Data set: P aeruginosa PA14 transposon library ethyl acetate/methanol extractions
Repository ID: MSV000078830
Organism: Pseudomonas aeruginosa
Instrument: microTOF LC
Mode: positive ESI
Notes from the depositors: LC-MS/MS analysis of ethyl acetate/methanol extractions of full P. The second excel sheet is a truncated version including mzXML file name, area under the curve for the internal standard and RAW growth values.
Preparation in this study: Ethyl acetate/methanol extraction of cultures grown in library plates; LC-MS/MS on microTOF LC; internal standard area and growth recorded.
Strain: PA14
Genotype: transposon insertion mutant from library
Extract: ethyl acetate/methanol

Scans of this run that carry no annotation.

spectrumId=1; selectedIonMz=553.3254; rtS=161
Peak m/z,Intensity [%]
126.0421,7.6
169.1349,6.8
171.0802,7.8
183.1210,8.0
184.1440,8.4
185.0870,12.9
187.0956,6.5
189.0536,6.5
195.1122,11.0
200.1400,18.2
201.1221,9.8
202.1513,7.2
211.1362,10.2
212.1010,11.2
229.1539,100.0
230.1585,11.7
244.1508,10.2
245.1257,9.6
264.1015,6.5
267.1140,7.2
309.1534,7.2
324.2391,14.5
326.2083,88.3
327.2071,27.8
341.1660,6.7
361.1353,8.6
439.1998,15.7
504.7354,7.8

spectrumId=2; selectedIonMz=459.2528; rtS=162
Peak m/z,Intensity [%]
70.0671,10.0
98.0614,5.5
126.0563,6.1
169.1312,20.8
197.1269,17.2
198.1312,5.0
213.1313,4.1
263.1403,100.0
264.1429,12.3
360.1899,73.9
361.2009,6.0
364.2195,11.6

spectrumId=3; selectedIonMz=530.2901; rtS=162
Peak m/z,Intensity [%]
120.0806,12.5
127.0871,11.6
155.0815,37.2
183.1450,4.1
217.1337,21.4
218.1300,4.3
229.1535,100.0
230.1579,16.4
245.1289,8.2
286.1750,23.1
302.1475,7.9
337.2151,5.5
383.2303,32.2

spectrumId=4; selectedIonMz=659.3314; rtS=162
Peak m/z,Intensity [%]
70.0667,4.2
120.0839,5.1
141.1011,18.1
169.0971,19.6
183.1176,4.8
199.1075,12.7
217.1358,7.7
227.1033,25.9
229.1190,13.6
245.1231,13.0
247.1265,4.7
298.1537,8.4
316.1649,13.1
326.1734,4.1
344.1820,100.0
345.1884,14.5
413.2216,4.6
491.2529,8.9
492.2489,4.2

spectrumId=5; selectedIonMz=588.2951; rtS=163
Peak m/z,Intensity [%]
70.0648,13.5
72.0797,6.5
116.0718,5.5
120.0775,8.1
136.0721,8.8
140.0728,5.5
183.1219,5.3
197.1308,6.4
199.1062,25.2
200.1357,6.4
215.1405,6.4
217.1356,60.5
227.1021,65.2
228.1113,8.4
229.1325,10.9
230.1543,6.4
245.1276,15.3
246.1285,9.1
247.1281,20.2
344.1802,100.0
345.1826,13.8
358.1491,6.0
378.1658,6.4
392.1914,8.6
455.7627,5.3
486.6978,7.2
491.2510,7.4
492.2478,5.3

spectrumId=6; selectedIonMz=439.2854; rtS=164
Peak m/z,Intensity [%]
70.0659,5.5
86.0953,8.6
116.0697,6.6
183.1482,84.8
211.1442,100.0
212.1448,7.8
229.1516,18.8
230.1553,4.5
326.2079,18.2

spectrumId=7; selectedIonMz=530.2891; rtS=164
Peak m/z,Intensity [%]
70.0672,4.2
120.0829,9.7
127.0860,19.7
155.0792,29.4
217.1341,9.6
229.1534,100.0
230.1565,17.0
245.1235,9.9
252.1299,5.1
270.1389,6.1
284.1336,11.1
286.1763,17.2
287.1807,4.7
383.2289,26.0
384.2314,4.7
393.2188,5.1
530.2944,4.1

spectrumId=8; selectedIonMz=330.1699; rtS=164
Peak m/z,Intensity [%]
70.0658,12.6
72.0813,33.2
84.0418,11.6
102.0575,9.4
116.0236,7.8
118.0855,21.4
120.0802,19.4
137.0714,17.2
139.0861,12.2
141.1003,100.0
152.0916,10.6
169.0961,66.8
171.1966,7.4
172.1082,7.6
183.1090,18.4
199.1073,22.6
217.1333,53.4
218.1413,15.6
227.1033,14.4
229.1151,22.8
230.1258,8.8
233.0915,9.0
245.1299,16.4
270.1588,40.4
271.1544,16.0
298.1545,37.8
299.1562,9.2
316.1631,9.8

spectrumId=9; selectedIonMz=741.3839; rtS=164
Peak m/z,Intensity [%]
120.0836,6.9
155.0829,27.0
183.1489,28.0
211.1420,6.5
217.1339,20.4
230.1130,100.0
231.1127,7.0
240.1689,10.7
245.1279,24.0
252.1320,15.2
268.1646,7.7
284.1368,6.4
285.1961,8.4
302.1483,11.0
337.2222,42.6
365.2181,27.9
371.2094,9.8
399.2039,11.5
440.2539,8.9
484.2881,32.2
485.2935,8.1
497.2742,8.1
512.2836,56.7
513.2860,10.7
594.3167,10.3
595.3260,9.9
724.3718,6.9
741.3911,33.0

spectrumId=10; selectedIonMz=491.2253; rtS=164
Peak m/z,Intensity [%]
70.0647,22.0
104.0532,35.4
116.0716,35.6
117.0737,12.7
120.0819,41.5
126.0476,8.6
143.1216,7.6
181.0955,31.5
201.1051,75.0
205.1487,7.6
211.0795,8.4
217.1310,100.0
218.1346,19.0
219.1377,7.3
227.1134,7.8
229.1025,37.2
230.1043,8.6
231.0973,16.8
245.1264,71.9
257.0937,8.0
263.1343,55.3
358.1569,25.5
360.1917,29.6
376.1687,70.2
377.1645,27.2
378.1747,14.7
388.1922,8.0
472.1825,7.6

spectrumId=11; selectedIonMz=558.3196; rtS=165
Peak m/z,Intensity [%]
171.1494,9.1
195.1068,4.2
199.1425,6.3
263.1389,92.3
264.1429,13.3
360.1931,100.0
361.1971,14.0

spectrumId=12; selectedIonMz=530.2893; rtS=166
Peak m/z,Intensity [%]
70.0647,7.0
120.0798,5.6
127.0860,20.8
155.0795,33.5
217.1344,10.8
229.1531,100.0
230.1551,15.6
245.1273,8.0
274.1525,4.1
284.1349,10.1
285.1359,5.1
286.1754,16.4
383.2282,18.0

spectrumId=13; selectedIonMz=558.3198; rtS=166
Peak m/z,Intensity [%]
70.0670,5.2
171.1470,5.3
195.1138,6.6
199.1427,8.4
263.1381,90.3
264.1443,8.2
360.1921,100.0
361.1916,21.4

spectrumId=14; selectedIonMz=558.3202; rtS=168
Peak m/z,Intensity [%]
171.1470,8.2
195.1071,9.7
199.1408,7.0
263.1368,95.6
264.1398,7.3
360.1916,100.0
361.1915,16.8

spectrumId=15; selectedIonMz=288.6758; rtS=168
Peak m/z,Intensity [%]
86.0940,15.4
91.0543,6.3
95.0594,8.3
99.8636,7.4
110.0722,100.0
111.0755,15.9
116.0688,10.9
123.0541,6.3
130.0590,6.1
132.0437,6.3
135.1008,6.5
158.0644,6.1
172.1149,5.9
173.0193,7.4
174.0857,7.6
178.1326,34.6
179.1322,19.8
180.0738,5.7
205.1392,6.3
206.1277,21.3
210.0802,6.3
220.1292,9.8
223.1545,68.9
224.1573,6.1
226.1479,6.7
245.0749,6.1
251.1438,25.4
252.1603,7.6

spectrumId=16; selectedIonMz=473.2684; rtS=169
Peak m/z,Intensity [%]
70.0671,5.3
159.0726,4.4
169.0597,4.2
183.1446,12.2
195.1218,4.2
210.1357,4.8
213.1214,6.7
217.1308,45.5
218.1340,8.4
226.1499,4.8
227.0294,6.1
229.1517,100.0
230.1526,13.4
231.1683,5.8
243.9088,5.0
244.1279,7.2
245.1284,11.7
247.0550,4.8
257.0831,4.7
263.1228,4.7
269.0960,5.0
281.1161,5.9
296.1346,4.2
310.2066,5.8
348.1821,5.2
355.1267,7.5
376.2185,6.2
403.1470,4.4

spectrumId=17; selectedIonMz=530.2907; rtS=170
Peak m/z,Intensity [%]
70.0664,5.1
120.0809,14.8
127.0859,16.6
155.0809,33.4
156.0815,4.9
183.1482,6.4
217.1345,11.4
229.1539,100.0
230.1553,11.6
245.1263,7.1
284.1365,10.7
286.1776,9.6
383.2279,15.6

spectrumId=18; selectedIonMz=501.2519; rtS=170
Peak m/z,Intensity [%]
126.0492,7.6
127.0853,7.4
136.0769,14.6
155.0812,29.3
156.0997,7.6
183.1447,17.4
184.0788,12.3
184.1475,11.7
204.1367,10.0
213.0872,28.7
217.1279,11.3
230.1135,100.0
231.1165,7.2
233.1251,18.4
240.1709,12.5
245.1306,8.4
252.1298,19.7
261.1154,17.6
269.1609,7.8
285.0958,8.2
301.1924,10.4
302.1216,9.4
337.2333,13.3
371.2058,7.2
399.2032,10.2
407.6915,7.8
484.2762,13.9
497.2873,7.8

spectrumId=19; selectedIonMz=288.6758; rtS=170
Peak m/z,Intensity [%]
70.0684,10.0
81.0433,6.7
83.0639,5.6
86.0963,6.2
95.0569,10.0
103.0480,6.6
107.0590,10.2
110.0721,100.0
111.0794,5.8
116.0663,14.4
124.1031,6.7
126.0349,5.6
138.0659,5.1
145.0531,6.9
152.0725,4.9
159.0682,7.6
163.0758,6.0
166.0569,10.2
178.1322,63.2
183.1494,6.2
186.0854,6.4
188.0785,5.6
206.1296,10.4
223.1525,39.7
224.1570,9.3
228.1576,4.9
251.1497,10.6
253.0931,5.1

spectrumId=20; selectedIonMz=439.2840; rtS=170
Peak m/z,Intensity [%]
70.0648,9.6
86.0957,14.6
98.0505,5.1
98.1010,4.4
99.0629,4.4
116.0676,7.3
120.0818,10.0
172.0987,5.1
183.1469,27.2
184.1514,5.2
195.1145,5.5
211.1441,32.0
213.1127,4.1
226.1473,4.4
229.1539,100.0
230.1575,8.6
244.0887,4.9
254.1081,6.4
284.1495,4.2
308.6714,5.2
326.2063,77.3
327.2139,11.2
336.1569,4.2
338.1231,4.5
342.1317,5.2
381.6720,5.1
386.1933,4.7
394.1884,9.6

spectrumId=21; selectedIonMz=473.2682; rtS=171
Peak m/z,Intensity [%]
70.0707,5.4
110.0607,5.8
120.0816,5.2
136.0808,6.1
138.0883,6.1
166.0487,6.3
168.0919,5.0
183.1494,4.7
213.1220,6.1
215.1367,5.2
217.1335,23.1
218.1389,13.4
219.1474,5.2
229.1539,100.0
230.1507,11.4
245.1257,9.1
247.0467,6.9
248.0482,5.2
253.1134,6.0
268.1983,6.9
274.9947,5.0
315.1555,6.7
334.1264,7.6
338.6859,4.7
354.8395,4.7
361.2318,6.9
372.1805,6.0
386.2183,7.6

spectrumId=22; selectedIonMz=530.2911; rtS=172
Peak m/z,Intensity [%]
127.0865,15.0
155.0811,27.9
183.1480,4.0
229.1556,100.0
230.1568,8.7
284.1396,7.4
302.1495,4.2

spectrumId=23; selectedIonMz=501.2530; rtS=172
Peak m/z,Intensity [%]
70.0661,17.4
120.0818,8.1
127.0838,7.6
133.0635,8.8
136.0764,18.4
155.0819,40.0
183.1497,23.1
184.0728,8.7
213.0864,39.2
217.1318,15.1
229.1026,11.4
230.1145,100.0
231.1168,9.1
233.1298,14.4
234.1348,7.6
240.1771,5.5
245.1280,15.0
252.1322,13.0
261.1203,10.5
301.1912,12.5
302.1545,5.3
318.1477,7.2
337.2227,25.6
338.2294,8.3
365.2151,15.2
399.2097,5.7
408.1939,5.9
476.2452,7.1

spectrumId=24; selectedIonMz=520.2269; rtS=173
Peak m/z,Intensity [%]
86.0994,17.8
136.0660,11.9
165.0728,13.6
235.0227,11.9
274.1335,12.4
283.0761,13.6
289.1692,15.8
292.1018,12.1
302.1549,11.3
338.1552,12.1
338.6629,19.8
345.6689,19.5
359.6708,15.8
381.6736,14.7
391.6865,28.8
392.6784,13.0
394.1918,21.2
394.6900,16.1
430.1903,17.8
430.6877,11.9
438.6847,11.6
440.7163,16.9
463.2151,17.8
475.7263,100.0
476.2275,85.9
476.7217,22.6
477.2357,15.8
511.7185,28.5

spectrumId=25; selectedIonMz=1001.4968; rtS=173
Peak m/z,Intensity [%]
120.0762,10.8
127.0914,8.5
136.0735,11.9
155.0816,10.9
183.1519,36.1
230.1139,80.4
233.1306,14.8
245.1232,12.4
252.1348,12.4
261.1227,25.0
301.1918,7.5
337.2208,100.0
338.2293,15.2
365.2226,48.0
366.2171,26.3
390.1780,17.8
415.1958,8.5
462.2737,10.0
476.2435,8.7
484.2876,10.1
512.2828,12.7
562.2607,8.7
594.3220,29.5
595.3362,18.5
659.3221,9.1
741.3807,10.9
744.3997,7.7
1001.5001,46.2

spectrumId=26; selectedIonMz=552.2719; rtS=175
Peak m/z,Intensity [%]
86.1001,11.0
97.0306,11.0
155.0790,18.5
162.0725,11.3
183.1483,14.4
188.0554,13.4
193.0885,12.7
196.0492,11.6
211.1356,17.8
213.1188,13.0
229.1508,56.8
267.1134,12.3
295.1317,12.3
297.1318,11.6
324.1350,12.0
342.1425,29.8
345.0496,11.3
345.6656,12.0
372.2045,13.0
378.1679,11.0
389.6703,14.0
392.1656,13.4
416.0085,12.0
427.2249,11.6
439.1964,100.0
440.1978,32.5
449.2131,14.0
552.2745,65.4

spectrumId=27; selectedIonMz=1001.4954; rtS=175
Peak m/z,Intensity [%]
155.0841,20.3
211.1443,23.9
217.1373,14.6
230.1100,50.1
231.1155,15.0
233.1234,28.2
245.1267,26.6
252.1311,65.1
254.1383,16.6
261.1198,33.9
329.1728,14.6
337.2208,100.0
338.2253,24.6
365.2153,92.7
366.2234,16.3
408.1920,42.8
476.2531,15.6
484.2868,20.9
505.2257,22.9
530.3003,19.3
562.2667,14.3
594.3236,68.1
595.3271,17.9
741.3912,22.6
744.4185,25.6
772.3952,40.2
773.4050,15.3
1001.5037,25.9

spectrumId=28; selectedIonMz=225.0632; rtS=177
Peak m/z,Intensity [%]
130.0375,13.3
152.0489,16.7
153.0487,10.8
159.0360,8.8
162.1052,7.1
166.9533,5.4
170.0623,6.9
171.0633,4.7
179.0594,100.0
180.0589,34.9
181.0695,7.4
197.0681,13.3
199.9960,8.1
206.0628,9.6
207.0526,39.6
208.0658,10.3
225.0643,38.8

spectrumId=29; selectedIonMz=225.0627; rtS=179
Peak m/z,Intensity [%]
67.0727,7.4
120.0609,6.4
130.0376,8.3
152.0469,8.9
153.0316,10.4
170.0562,10.1
179.0614,100.0
180.0637,43.6
181.0737,10.4
182.0814,13.2
196.0941,5.8
197.0772,6.8
206.9636,4.9
207.0542,64.4
208.0594,21.2
212.0533,7.7
225.0649,14.7

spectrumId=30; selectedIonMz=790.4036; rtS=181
Peak m/z,Intensity [%]
120.0818,18.8
136.0759,16.9
155.0819,9.8
217.1340,9.7
229.1532,76.3
230.1572,10.3
233.1266,18.4
240.1709,4.1
245.1290,11.5
246.1323,6.9
261.1245,29.8
262.1286,7.9
286.1775,25.9
302.1547,5.1
313.6635,4.3
337.2180,6.7
365.2140,6.3
383.2272,100.0
384.2336,18.7
408.1901,12.7
409.1857,5.4
471.3660,4.8
505.2469,7.1
530.2928,17.5
562.2599,6.7
627.3408,6.8
790.4131,31.2
